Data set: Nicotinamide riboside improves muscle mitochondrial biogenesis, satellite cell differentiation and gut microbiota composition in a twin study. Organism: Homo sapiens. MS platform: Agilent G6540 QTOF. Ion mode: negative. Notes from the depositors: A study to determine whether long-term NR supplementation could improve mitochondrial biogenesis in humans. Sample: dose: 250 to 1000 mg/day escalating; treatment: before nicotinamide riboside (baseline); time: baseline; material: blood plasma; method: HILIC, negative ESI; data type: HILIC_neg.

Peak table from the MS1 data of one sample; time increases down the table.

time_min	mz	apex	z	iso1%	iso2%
11.11	354.996	1.3e3	-	-	-
11.11	450.991	1.3e3	-	-	-
11.11	434.997	1.2e3	-	-	-
11.11	743.003	1.2e3	-	-	-
11.11	416.999	1.1e3	-	-	-
11.11	486.995	1.1e3	-	-	-
11.11	364.990	1.1e3	-	-	-
11.11	959.008	9.3e2	-	-	-
11.11	252.990	8.2e2	-	-	-
11.12	666.993	1.3e3	-	-	-
11.12	462.996	1.2e3	-	-	-
11.12	570.997	1.1e3	-	-	-
11.12	691.004	1.1e3	-	-	-
11.12	767.014	9.7e2	-	-	-
11.12	825.003	9.3e2	-	-	-
11.12	692.995	8.7e2	-	-	-
11.13	674.996	1.3e3	-	-	-
11.13	565.001	1.2e3	-	-	-
11.13	717.001	1.2e3	-	-	-
11.13	684.995	1.2e3	-	-	-
11.13	727.012	1.1e3	-	-	-
11.13	781.005	1.1e3	-	-	-
11.13	821.008	1.0e3	-	-	-
11.14	623.000	1.2e3	-	-	-
11.14	428.989	1.0e3	-	-	-
11.14	805.003	9.1e2	-	-	-
11.14	807.007	8.5e2	-	-	-
11.15	452.996	1.2e3	-	-	-
11.15	286.984	1.2e3	-	-	-
11.15	530.999	1.2e3	-	-	-
11.15	731.007	1.1e3	-	-	-
11.15	647.004	1.1e3	-	-	-
11.15	819.000	8.2e2	-	-	-
11.17	360.997	1.2e3	-	-	-
11.17	683.001	1.1e3	-	-	-
11.17	766.999	1.1e3	-	-	-
11.17	729.013	1.0e3	-	-	-
11.17	260.996	9.8e2	-	-	-
11.17	755.005	9.8e2	-	-	-
11.17	192.991	8.9e2	-	-	-
11.17	398.996	8.4e2	-	-	-
11.18	644.985	1.3e3	-	-	-
11.18	348.996	1.2e3	-	-	-
11.18	779.000	1.0e3	-	-	-
11.18	556.993	1.0e3	-	-	-
11.18	943.004	9.8e2	-	-	-
11.18	288.997	9.0e2	-	-	-
11.19	701.004	1.3e3	1	45	-
11.19	710.996	1.1e3	-	-	-
11.19	859.006	1.0e3	-	-	-
11.19	771.003	8.5e2	-	-	-
11.19	873.004	8.3e2	-	-	-
11.20	382.993	1.1e3	-	-	-
11.20	426.985	1.1e3	-	-	-
11.20	360.991	1.1e3	-	-	-
11.20	764.999	8.8e2	-	-	-
11.20	955.006	8.7e2	-	-	-
11.20	659.005	8.6e2	-	-	-
11.21	719.000	1.3e3	1	50	-
11.21	306.993	1.1e3	-	-	-
11.21	787.003	9.9e2	-	-	-
11.21	706.993	9.9e2	-	-	-
11.21	246.999	9.1e2	-	-	-
11.21	843.005	8.8e2	-	-	-
11.21	917.006	8.7e2	-	-	-
11.22	594.986	1.3e3	-	-	-
11.22	855.004	1.2e3	-	-	-
11.22	775.001	1.1e3	-	-	-
11.22	769.001	1.1e3	-	-	-
11.22	625.000	1.1e3	-	-	-
11.22	442.997	1.0e3	-	-	-
11.22	330.990	9.8e2	-	-	-
11.22	266.991	8.5e2	-	-	-
11.23	579.003	1.2e3	-	-	-
11.23	366.994	1.2e3	-	-	-
11.23	747.003	1.2e3	-	-	-
11.23	538.994	1.1e3	-	-	-
11.23	919.001	8.3e2	-	-	-
11.24	446.993	1.2e3	-	-	-
11.24	883.009	9.1e2	-	-	-
11.24	815.007	9.0e2	-	-	-
11.24	865.010	8.6e2	-	-	-
11.25	526.997	1.3e3	-	-	-
11.25	556.998	1.3e3	-	-	-
11.25	542.997	1.3e3	-	-	-
11.25	522.995	1.3e3	-	-	-
11.25	448.997	1.2e3	-	-	-
11.25	721.001	1.2e3	-	-	-
11.25	524.997	1.2e3	-	-	-
11.25	478.998	1.2e3	-	-	-
11.25	713.002	1.2e3	-	-	-
11.25	693.006	1.0e3	-	-	-
11.25	354.993	1.0e3	-	-	-
11.25	777.003	1.0e3	-	-	-
11.25	1017.006	8.3e2	-	-	-
11.26	544.987	1.2e3	-	-	-
11.26	681.000	1.2e3	-	-	-
11.26	438.990	1.2e3	-	-	-
11.26	726.999	1.2e3	-	-	-
11.26	627.000	1.1e3	-	-	-
11.26	286.989	1.0e3	-	-	-
11.26	577.006	1.0e3	-	-	-
11.26	773.003	1.0e3	-	-	-
11.26	788.993	9.5e2	-	-	-
11.27	761.002	1.2e3	-	-	-
11.27	925.006	1.0e3	-	-	-
11.27	835.006	1.0e3	-	-	-
11.27	792.998	8.8e2	-	-	-
11.28	602.999	1.2e3	-	-	-
11.28	566.999	1.2e3	-	-	-
11.28	753.000	1.1e3	-	-	-
11.28	258.999	1.1e3	-	-	-
11.28	328.995	1.1e3	-	-	-
11.28	511.002	1.1e3	-	-	-
11.28	412.994	1.0e3	-	-	-
11.28	298.996	9.8e2	-	-	-
11.28	348.996	9.8e2	-	-	-
11.28	252.986	9.2e2	-	-	-
11.28	1111.012	8.2e2	-	-	-
11.28	903.009	8.1e2	-	-	-
11.29	396.997	1.1e3	-	-	-
11.29	674.998	1.1e3	-	-	-
11.29	795.010	9.0e2	-	-	-
11.30	550.996	1.2e3	-	-	-
11.30	290.998	1.2e3	-	-	-
11.30	354.989	1.1e3	-	-	-
11.30	537.005	1.1e3	-	-	-
11.30	610.998	1.1e3	-	-	-
11.30	689.008	1.0e3	-	-	-
11.30	228.991	9.0e2	-	-	-
11.30	881.008	8.6e2	-	-	-
11.31	366.997	1.2e3	-	-	-
11.31	382.998	1.2e3	-	-	-
11.31	710.999	1.1e3	-	-	-
11.31	807.005	1.1e3	-	-	-
11.31	941.004	9.5e2	-	-	-
11.31	793.011	9.1e2	-	-	-
11.31	831.014	8.2e2	-	-	-
11.32	250.990	1.1e3	-	-	-
11.32	288.994	9.9e2	-	-	-
11.32	739.002	9.7e2	-	-	-
11.32	849.004	9.3e2	-	-	-
11.32	801.000	8.9e2	-	-	-
11.32	748.997	8.2e2	-	-	-
11.33	644.996	1.3e3	-	-	-
11.33	751.004	1.2e3	-	-	-
11.33	630.996	1.2e3	-	-	-
11.33	612.998	1.2e3	-	-	-
11.33	306.999	1.2e3	-	-	-
11.33	398.996	1.0e3	-	-	-
11.33	851.006	1.0e3	-	-	-
11.33	278.990	9.5e2	-	-	-
11.33	304.992	8.7e2	-	-	-
11.34	735.003	1.3e3	-	-	-
11.34	592.998	1.2e3	-	-	-
11.34	416.998	1.2e3	-	-	-
11.34	729.001	1.2e3	-	-	-
11.34	659.001	1.2e3	-	-	-
11.34	605.005	1.1e3	-	-	-
11.34	615.004	1.1e3	-	-	-
11.34	418.997	1.1e3	-	-	-
11.34	961.009	9.5e2	-	-	-
11.34	793.001	9.2e2	-	-	-
11.35	638.999	1.2e3	-	-	-
11.35	753.005	1.2e3	-	-	-
11.35	875.007	9.8e2	-	-	-
11.35	811.007	9.3e2	-	-	-
11.35	841.009	9.0e2	-	-	-
11.35	923.007	8.5e2	-	-	-
11.35	949.005	8.2e2	-	-	-
11.36	402.998	1.2e3	-	-	-
11.36	659.007	1.1e3	-	-	-
11.36	569.006	1.0e3	-	-	-
11.36	685.003	1.0e3	-	-	-
11.36	837.005	1.0e3	-	-	-
11.36	919.007	9.2e2	-	-	-
11.36	937.005	8.4e2	-	-	-
11.36	953.011	8.3e2	-	-	-
11.36	1053.013	8.1e2	-	-	-
11.37	643.001	1.3e3	-	-	-
11.37	634.999	1.3e3	-	-	-
11.37	726.999	1.2e3	-	-	-
11.37	620.997	1.1e3	-	-	-
11.37	847.005	1.1e3	-	-	-
11.37	282.998	9.6e2	-	-	-
11.38	460.998	1.2e3	-	-	-
11.38	515.001	1.1e3	-	-	-
11.38	791.004	1.1e3	-	-	-
11.38	877.010	1.1e3	-	-	-
11.38	348.989	1.0e3	-	-	-
11.38	1057.007	8.7e2	-	-	-
11.39	627.008	1.3e3	-	-	-
11.39	274.989	1.2e3	-	-	-
11.39	803.006	1.1e3	-	-	-
11.39	727.009	1.1e3	-	-	-
11.39	589.004	9.9e2	-	-	-
11.39	556.990	9.6e2	-	-	-
11.39	833.006	9.0e2	-	-	-
11.39	871.009	9.0e2	-	-	-
11.39	1029.004	8.8e2	-	-	-
11.39	861.006	8.8e2	-	-	-
11.40	733.002	1.3e3	-	-	-
11.40	362.994	1.2e3	-	-	-
11.40	476.995	1.2e3	-	-	-
11.40	699.002	1.1e3	-	-	-
11.40	644.984	1.1e3	-	-	-
11.40	641.000	1.1e3	-	-	-
11.41	688.998	1.2e3	-	-	-
11.41	412.991	9.6e2	-	-	-
11.41	781.013	8.8e2	-	-	-
11.42	664.999	1.2e3	-	-	-
11.42	865.006	9.5e2	1	53	-
11.42	767.003	9.1e2	-	-	-
11.42	913.003	9.0e2	-	-	-
11.43	400.991	1.2e3	-	-	-
11.43	707.003	1.2e3	-	-	-
11.43	683.009	1.1e3	-	-	-
11.43	679.001	1.1e3	-	-	-
11.43	574.992	1.1e3	-	-	-
11.43	785.003	1.1e3	-	-	-
11.43	857.011	9.6e2	-	-	-
11.44	672.997	1.1e3	-	-	-
11.45	765.004	1.2e3	-	-	-
11.45	712.999	1.1e3	-	-	-
11.45	352.988	1.1e3	-	-	-
11.45	817.008	1.1e3	-	-	-
11.45	346.998	1.0e3	-	-	-
11.45	831.002	9.8e2	-	-	-
11.45	240.991	9.6e2	-	-	-
11.45	730.994	8.9e2	-	-	-
11.46	242.989	1.2e3	-	-	-
11.46	487.001	1.2e3	-	-	-
11.46	685.007	1.2e3	-	-	-
11.46	869.007	1.0e3	-	-	-
11.46	781.003	9.7e2	-	-	-
11.46	797.007	9.6e2	-	-	-
11.46	873.006	9.0e2	-	-	-
11.46	371.000	8.6e2	-	-	-
11.47	698.995	1.3e3	-	-	-
11.47	292.988	1.2e3	-	-	-
11.47	302.989	1.2e3	-	-	-
11.47	524.996	1.1e3	-	-	-
11.47	779.007	1.1e3	-	-	-
11.47	783.003	1.0e3	-	-	-
11.47	304.997	8.7e2	-	-	-
11.48	364.995	1.1e3	-	-	-
11.48	885.011	9.1e2	-	-	-
11.48	801.012	8.8e2	-	-	-
11.48	855.014	8.7e2	-	-	-
11.49	280.985	1.2e3	-	-	-
11.49	829.007	1.0e3	-	-	-
11.49	310.994	9.4e2	-	-	-
11.49	783.014	8.8e2	-	-	-
11.49	841.001	8.7e2	-	-	-
11.50	564.999	1.3e3	-	-	-
11.50	370.993	1.1e3	-	-	-
11.50	404.993	9.9e2	-	-	-
11.50	290.989	9.9e2	-	-	-
11.50	787.003	9.9e2	-	-	-
11.50	278.994	9.7e2	-	-	-
11.50	933.008	9.4e2	-	-	-
11.50	673.005	9.4e2	-	-	-
11.51	330.990	1.3e3	-	-	-
11.51	705.005	1.1e3	-	-	-
11.51	364.999	1.1e3	-	-	-
11.51	113.989	9.4e2	-	-	-
11.51	853.015	9.4e2	-	-	-
11.51	328.992	8.7e2	-	-	-
11.51	889.004	8.3e2	-	-	-
11.52	320.996	1.2e3	-	-	-
11.52	402.992	1.1e3	-	-	-
11.52	799.004	1.0e3	-	-	-
11.53	700.996	1.1e3	-	-	-
11.53	262.991	1.1e3	-	-	-
11.53	403.001	1.1e3	-	-	-
11.53	713.002	1.0e3	-	-	-
11.53	247.000	1.0e3	-	-	-
11.53	240.993	9.5e2	-	-	-
11.53	907.012	9.2e2	-	-	-
11.53	1101.004	8.2e2	-	-	-
11.54	479.000	1.2e3	-	-	-
11.54	412.996	1.2e3	-	-	-
11.54	590.998	1.2e3	-	-	-
11.54	600.996	1.2e3	-	-	-
11.54	476.999	1.1e3	-	-	-
11.54	749.008	1.1e3	-	-	-
11.54	757.003	9.9e2	-	-	-
11.54	224.996	9.8e2	-	-	-
11.54	905.005	9.6e2	-	-	-
11.54	266.991	9.1e2	-	-	-
11.55	414.996	1.3e3	-	-	-
11.55	659.001	1.2e3	-	-	-
11.55	661.001	1.1e3	-	-	-
11.55	676.999	1.1e3	-	-	-
11.55	208.985	8.5e2	-	-	-
11.56	455.002	1.3e3	-	-	-
11.56	438.994	1.2e3	-	-	-
11.56	380.994	1.2e3	-	-	-
11.56	316.992	1.2e3	-	-	-
11.56	306.998	1.2e3	-	-	-
11.56	481.000	1.1e3	-	-	-
11.56	723.003	1.1e3	-	-	-
11.56	284.995	9.6e2	-	-	-
11.56	939.007	8.1e2	-	-	-
11.57	544.992	1.3e3	-	-	-
11.57	517.001	1.2e3	-	-	-
11.57	693.002	1.1e3	-	-	-
11.57	272.994	9.9e2	-	-	-
11.57	795.009	9.3e2	-	-	-
11.57	893.009	8.8e2	-	-	-
11.57	883.017	8.4e2	-	-	-
11.57	975.005	8.2e2	-	-	-
11.58	600.999	1.3e3	-	-	-
11.58	230.987	1.2e3	-	-	-
11.58	759.004	1.1e3	-	-	-
11.58	236.981	1.0e3	-	-	-
11.58	246.982	8.3e2	-	-	-
11.59	460.995	1.3e3	-	-	-
11.59	719.010	1.1e3	-	-	-
11.60	366.991	1.2e3	-	-	-
11.60	769.012	1.0e3	-	-	-
11.60	877.001	8.8e2	-	-	-
11.61	671.002	1.1e3	-	-	-
11.61	899.002	9.8e2	-	-	-
11.61	305.002	9.5e2	-	-	-
11.61	278.994	9.1e2	-	-	-
11.61	915.011	9.1e2	-	-	-
11.62	524.997	1.3e3	-	-	-
11.62	574.999	1.2e3	-	-	-
11.62	652.998	1.2e3	-	-	-
11.62	711.005	1.2e3	-	-	-
11.62	791.001	1.0e3	-	-	-
11.62	702.995	9.8e2	-	-	-
11.62	843.007	8.8e2	-	-	-
11.62	937.010	8.7e2	-	-	-
11.62	862.999	8.3e2	-	-	-
11.62	252.988	8.1e2	-	-	-
11.63	487.003	1.3e3	-	-	-
11.63	262.994	1.2e3	-	-	-
11.63	644.994	1.1e3	-	-	-
11.63	789.003	1.1e3	-	-	-
11.63	839.003	9.2e2	-	-	-
11.64	480.994	1.3e3	-	-	-
11.64	576.999	1.2e3	-	-	-
11.64	274.994	1.1e3	-	-	-
11.65	482.992	1.2e3	-	-	-
11.65	844.999	1.1e3	-	-	-
11.65	764.994	9.8e2	-	-	-
11.65	1031.008	8.5e2	-	-	-
11.65	1023.007	8.3e2	-	-	-
11.66	719.003	1.0e3	1	51	-
11.66	905.008	9.9e2	-	-	-
11.66	168.991	8.7e2	-	-	-
11.66	949.010	8.2e2	-	-	-
11.67	544.999	1.1e3	-	-	-
11.67	761.007	1.1e3	-	-	-
11.67	877.007	9.5e2	-	-	-
11.67	1013.007	8.1e2	-	-	-
11.68	481.000	1.2e3	-	-	-
11.68	430.998	1.1e3	-	-	-
11.68	739.002	1.0e3	-	-	-
11.68	703.003	9.7e2	-	-	-
11.68	913.013	8.6e2	-	-	-
11.68	750.996	8.6e2	-	-	-
11.69	560.998	1.1e3	-	-	-
11.69	833.007	1.0e3	-	-	-
11.69	800.994	8.7e2	-	-	-
11.69	842.997	8.4e2	-	-	-
11.69	248.997	8.1e2	-	-	-
11.71	667.002	1.2e3	-	-	-
11.71	514.999	1.2e3	-	-	-
11.71	751.007	1.1e3	-	-	-
11.72	340.993	1.2e3	-	-	-
11.72	404.996	1.2e3	-	-	-
11.72	588.995	1.2e3	-	-	-
11.72	765.003	1.1e3	-	-	-
11.72	965.007	8.9e2	-	-	-
11.72	955.007	8.6e2	-	-	-
11.72	804.995	8.4e2	-	-	-
11.72	914.994	8.3e2	-	-	-
11.72	212.996	8.1e2	-	-	-
11.73	624.999	1.3e3	-	-	-
11.73	442.994	1.1e3	-	-	-
11.73	380.999	1.1e3	-	-	-
11.73	793.003	1.1e3	-	-	-
11.73	741.003	9.1e2	-	-	-
11.74	665.000	1.3e3	-	-	-
11.75	682.998	1.2e3	-	-	-
11.75	646.998	1.2e3	-	-	-
11.75	398.998	1.2e3	-	-	-
11.75	352.989	1.1e3	-	-	-
11.75	753.008	9.1e2	-	-	-
11.76	749.000	1.2e3	-	-	-
11.76	192.990	1.1e3	-	-	-
11.76	254.989	9.9e2	-	-	-
11.76	538.999	9.1e2	-	-	-
11.76	907.007	8.8e2	-	-	-
11.77	416.997	1.3e3	-	-	-
11.77	479.001	1.2e3	-	-	-
11.77	747.001	1.2e3	-	-	-
